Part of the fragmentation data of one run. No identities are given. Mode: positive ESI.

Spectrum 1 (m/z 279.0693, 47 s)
263.899 / 4
261.903 / 4
260.914 / 5
252.085 / 21
251.191 / 5
251.173 / 5
251.078 / 100
235.064 / 5
234.072 / 15
234.016 / 4
233.069 / 26
225.064 / 13
219.056 / 5
217.163 / 8
215.144 / 3
207.045 / 4
189.044 / 26
181.038 / 19
163.034 / 5
145.015 / 10
136.073 / 7
116.069 / 11

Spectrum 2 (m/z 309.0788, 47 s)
309.081 / 18
287.928 / 6
283.102 / 3
281.925 / 7
281.090 / 20
277.042 / 6
264.163 / 4
264.079 / 14
263.080 / 100
229.129 / 6
224.895 / 8
223.051 / 8
219.055 / 24
214.918 / 8
193.035 / 4
176.033 / 10
175.026 / 7
165.050 / 10
147.075 / 8

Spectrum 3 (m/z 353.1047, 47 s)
351.204 / 5
336.934 / 6
333.021 / 9
331.115 / 4
325.157 / 5
325.112 / 4
321.098 / 2
317.939 / 5
312.688 / 7
308.112 / 11
308.082 / 3
307.193 / 5
307.104 / 100
304.870 / 7
284.974 / 5
282.081 / 4
281.086 / 11
280.857 / 5
263.080 / 5
263.043 / 3
261.190 / 6
250.941 / 3
246.076 / 4
237.066 / 9
222.146 / 4
219.140 / 4
219.052 / 19
211.050 / 3
207.048 / 4
205.030 / 5
198.930 / 4
193.031 / 5
175.036 / 7
158.112 / 7
151.019 / 4

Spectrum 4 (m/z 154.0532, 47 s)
154.052 / 100
151.029 / 14
136.946 / 9
135.945 / 17
134.958 / 20
132.042 / 21
130.886 / 25
125.957 / 17
114.045 / 22
110.102 / 26
110.033 / 37

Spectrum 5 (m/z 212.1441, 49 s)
196.125 / 12
195.122 / 100
193.083 / 5
178.094 / 2
174.970 / 4
154.072 / 3
151.099 / 6
133.086 / 13
107.066 / 3
89.059 / 7

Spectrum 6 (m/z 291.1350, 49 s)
264.909 / 4
260.961 / 4
249.091 / 5
232.922 / 6
158.084 / 4
157.117 / 4
157.083 / 100
132.075 / 4
97.058 / 5

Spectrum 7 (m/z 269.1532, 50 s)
261.895 / 54
253.164 / 34
252.969 / 69
250.153 / 38
234.952 / 100
233.074 / 38
232.924 / 25
225.129 / 19
225.112 / 13
223.146 / 55
209.069 / 27
208.125 / 60
196.127 / 42
195.133 / 85
193.888 / 58
188.090 / 44
165.092 / 42
163.101 / 41
159.969 / 44
151.097 / 61
151.031 / 37
135.099 / 11
134.121 / 54
119.072 / 61
101.057 / 45

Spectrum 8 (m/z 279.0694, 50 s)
270.941 / 6
262.105 / 10
261.082 / 7
253.081 / 15
251.081 / 100
238.065 / 7
237.111 / 25
237.062 / 89
234.076 / 15
233.067 / 63
230.928 / 9
225.091 / 6
225.063 / 11
219.056 / 11
218.109 / 9
214.137 / 9
210.076 / 8
209.259 / 6
207.055 / 79
206.980 / 15
205.922 / 12
205.038 / 9
191.060 / 10
189.044 / 29
160.041 / 10
136.074 / 19
123.083 / 13
121.063 / 10

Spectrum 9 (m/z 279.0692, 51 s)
263.904 / 3
261.066 / 5
260.902 / 6
255.928 / 7
253.081 / 4
252.085 / 4
251.080 / 100
249.944 / 4
237.066 / 11
235.092 / 4
233.068 / 12
232.136 / 3
225.066 / 5
219.059 / 7
214.916 / 3
209.071 / 9
207.052 / 19
201.048 / 3
189.037 / 11
187.026 / 5
181.041 / 4
173.048 / 3
163.026 / 11
147.011 / 4
145.024 / 4
145.006 / 3
135.101 / 5
100.988 / 7
87.047 / 3

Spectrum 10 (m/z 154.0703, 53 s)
151.028 / 32
145.012 / 32
141.050 / 60
137.007 / 40
136.023 / 37
135.100 / 40
134.059 / 25
132.046 / 100
125.054 / 42
125.000 / 33
115.006 / 39
106.988 / 72
105.036 / 61
83.047 / 25

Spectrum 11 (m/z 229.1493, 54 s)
227.263 / 7
211.109 / 22
184.966 / 23
184.158 / 25
168.923 / 20
159.132 / 40
158.117 / 100
127.103 / 25
126.045 / 39
123.076 / 27
95.086 / 35
86.094 / 47

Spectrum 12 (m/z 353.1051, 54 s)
351.172 / 4
351.119 / 4
351.090 / 7
334.213 / 3
333.019 / 4
324.918 / 3
309.101 / 3
308.903 / 8
308.139 / 4
308.098 / 16
307.140 / 20
307.105 / 100
305.087 / 4
281.088 / 14
273.060 / 6
264.082 / 7
263.078 / 23
247.076 / 4
238.066 / 5
237.064 / 33
233.076 / 4
220.057 / 3
219.055 / 36
212.045 / 3
211.044 / 4
209.070 / 7
207.051 / 9
202.884 / 7
195.121 / 6
191.059 / 7
189.040 / 4
175.035 / 5
173.042 / 4
171.030 / 4
158.115 / 6
157.083 / 10

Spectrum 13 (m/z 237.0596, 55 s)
237.063 / 100
234.957 / 5
220.051 / 4
219.054 / 22
215.042 / 6
209.070 / 27
207.057 / 5
201.243 / 1
192.063 / 5
191.062 / 8
189.031 / 7
173.042 / 10
171.028 / 8
169.051 / 8
148.990 / 6
133.015 / 3

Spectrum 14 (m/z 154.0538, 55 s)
154.056 / 100
137.841 / 2
136.951 / 11
132.046 / 14
129.950 / 14
121.038 / 25

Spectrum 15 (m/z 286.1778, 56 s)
270.159 / 8
269.159 / 100
264.913 / 6
262.998 / 4
259.063 / 10
242.130 / 6
241.030 / 7
240.233 / 8
237.068 / 9
232.923 / 4
228.121 / 20
225.004 / 12
224.182 / 9
223.146 / 10
217.107 / 8
207.128 / 9
199.169 / 8
189.118 / 7
183.108 / 14
174.983 / 9
157.112 / 11
101.059 / 9

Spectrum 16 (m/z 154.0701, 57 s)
154.073 / 100
151.028 / 11
142.055 / 34
141.051 / 29
137.080 / 21
136.109 / 25
133.982 / 22
133.018 / 46
132.041 / 39
119.037 / 60
117.933 / 20
117.037 / 11
115.007 / 16
109.100 / 20

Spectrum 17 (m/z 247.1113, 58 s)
247.114 / 100
237.065 / 5
211.054 / 6
209.107 / 5
201.121 / 6
169.097 / 7
147.987 / 11
132.106 / 12
114.090 / 7
104.050 / 8
95.085 / 10
81.070 / 9

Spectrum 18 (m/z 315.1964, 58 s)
315.199 / 17
313.152 / 6
313.065 / 8
310.023 / 5
308.922 / 15
299.180 / 33
298.175 / 100
295.937 / 8
293.121 / 9
289.938 / 10
285.106 / 8
282.158 / 12
281.146 / 22
271.025 / 11
260.903 / 10
257.052 / 10
243.053 / 8
235.136 / 8
219.083 / 23
186.087 / 11
176.127 / 14
175.148 / 8
164.898 / 7
115.002 / 9

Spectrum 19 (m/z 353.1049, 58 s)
337.240 / 3
333.023 / 4
309.095 / 4
308.146 / 2
308.109 / 12
307.258 / 12
307.148 / 18
307.104 / 100
275.982 / 5
263.855 / 2
263.080 / 8
256.056 / 3
239.909 / 4
238.065 / 4
237.064 / 63
221.059 / 6
220.760 / 3
219.083 / 6
219.053 / 34
209.074 / 7
207.058 / 5
205.073 / 5
198.922 / 4
195.130 / 6
192.065 / 3
191.060 / 6
173.042 / 5
172.032 / 8
171.031 / 5
158.122 / 14

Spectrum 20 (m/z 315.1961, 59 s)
305.159 / 14
300.173 / 20
299.208 / 2
298.179 / 100
296.917 / 6
281.148 / 44
254.138 / 15
252.171 / 10
250.921 / 11
239.146 / 15
238.144 / 19
235.143 / 19
219.076 / 23
185.910 / 11
181.068 / 10
141.057 / 15
131.076 / 12
115.083 / 7
95.085 / 20

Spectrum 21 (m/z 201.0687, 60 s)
201.072 / 100
184.966 / 13
182.976 / 7
166.965 / 15
146.958 / 21

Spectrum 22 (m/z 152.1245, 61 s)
135.099 / 100
133.021 / 21
117.089 / 53
95.044 / 19
89.058 / 14
88.017 / 21

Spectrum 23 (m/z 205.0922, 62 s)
205.096 / 28
190.076 / 2
189.074 / 17
188.973 / 3
188.070 / 100
184.968 / 3
182.978 / 3
170.068 / 3
170.053 / 3
165.057 / 3
159.089 / 4
146.058 / 15
143.072 / 2
118.080 / 4

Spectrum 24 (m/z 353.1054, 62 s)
320.884 / 3
309.104 / 4
309.079 / 4
308.107 / 10
308.072 / 2
307.193 / 5
307.104 / 100
305.087 / 3
303.289 / 3
297.111 / 2
281.088 / 4
279.111 / 3
263.082 / 13
255.044 / 3
251.078 / 3
239.070 / 2
238.063 / 2
237.101 / 4
237.061 / 36
233.075 / 4
219.052 / 24
218.929 / 4
209.069 / 7
191.052 / 8
189.044 / 3
175.026 / 4
173.046 / 8
173.004 / 2
171.030 / 2
163.032 / 7
158.024 / 3
157.013 / 5

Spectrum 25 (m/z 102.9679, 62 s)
90.524 / 37
88.523 / 40
88.325 / 6
88.022 / 100
84.961 / 37

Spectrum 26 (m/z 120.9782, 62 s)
120.981 / 32
102.970 / 35
88.020 / 3
84.982 / 4
84.959 / 100

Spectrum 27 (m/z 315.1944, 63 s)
315.198 / 49
300.181 / 14
299.175 / 23
298.898 / 16
298.174 / 100
295.128 / 16
287.917 / 15
283.153 / 14
283.061 / 8
282.103 / 14
281.149 / 61
275.987 / 18
275.047 / 5
274.887 / 10
270.160 / 15
268.017 / 20
262.157 / 21
252.171 / 42
237.144 / 12
236.906 / 18
235.142 / 29
228.116 / 4
210.074 / 15
200.136 / 11
173.797 / 5
160.088 / 18
156.962 / 4
141.090 / 10
141.066 / 39
98.060 / 22

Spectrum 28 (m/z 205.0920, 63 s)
205.096 / 25
189.075 / 12
188.070 / 100
170.057 / 4
159.089 / 3
146.060 / 8
144.078 / 2

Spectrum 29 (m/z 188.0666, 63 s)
188.070 / 100
177.039 / 12
170.964 / 9
170.060 / 10
169.084 / 9
166.981 / 4
152.953 / 20
146.061 / 27
145.089 / 7
144.047 / 9
143.117 / 8
129.051 / 8
115.068 / 2

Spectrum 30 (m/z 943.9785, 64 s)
836.789 / 41
836.131 / 47
771.835 / 89
742.415 / 14
720.660 / 100
706.443 / 37
678.655 / 22
672.135 / 67
671.243 / 67
601.177 / 16
557.745 / 86

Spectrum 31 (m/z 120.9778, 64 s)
102.055 / 42
84.962 / 100

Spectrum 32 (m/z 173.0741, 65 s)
173.076 / 100
154.065 / 17
151.938 / 7
142.984 / 12
118.063 / 10
109.125 / 13

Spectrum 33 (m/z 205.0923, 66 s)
205.095 / 16
189.074 / 10
188.069 / 100
170.060 / 2
146.060 / 18
118.063 / 2

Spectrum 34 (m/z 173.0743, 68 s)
173.077 / 100
164.051 / 27
156.977 / 21
154.056 / 66
149.937 / 32
142.984 / 15
133.981 / 34
98.059 / 21

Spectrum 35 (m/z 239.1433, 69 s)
239.146 / 100
224.135 / 14
217.072 / 9
216.027 / 23
215.931 / 9
195.121 / 21
175.116 / 21
161.134 / 17
133.086 / 77
89.059 / 7

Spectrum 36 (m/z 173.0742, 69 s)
173.078 / 100
162.005 / 7
156.974 / 7
155.104 / 10
155.059 / 3
154.055 / 37
153.181 / 16
153.048 / 12
149.937 / 11
102.977 / 8
88.049 / 13
84.010 / 16

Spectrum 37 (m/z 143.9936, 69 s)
138.998 / 48
127.036 / 23
120.978 / 53
120.026 / 32
99.003 / 25
84.958 / 100

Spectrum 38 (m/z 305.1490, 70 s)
303.120 / 56
285.077 / 29
276.941 / 28
275.148 / 33
251.909 / 33
215.189 / 30
211.062 / 100
193.980 / 28
193.050 / 27
191.056 / 57
190.008 / 42
181.073 / 35
175.071 / 23
173.049 / 49

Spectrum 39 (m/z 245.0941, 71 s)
245.096 / 100
234.138 / 19
229.121 / 15
227.037 / 16
221.019 / 14
109.097 / 14
105.037 / 16

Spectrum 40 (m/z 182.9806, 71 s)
178.011 / 15
177.981 / 20
165.007 / 13
164.969 / 14
160.973 / 12
160.035 / 4
160.001 / 20
159.971 / 100
149.982 / 17
141.952 / 19
136.958 / 16
133.985 / 11
131.967 / 21
113.964 / 13
90.948 / 22
89.938 / 16

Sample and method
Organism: Homo sapiens
MS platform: maXis
Material: facial skin swab
Extract: ethanol-water 1:1
Clinical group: healthy
Method: C18 reverse phase, ESI positive, maXis
Dataset: Shiseido skin samples
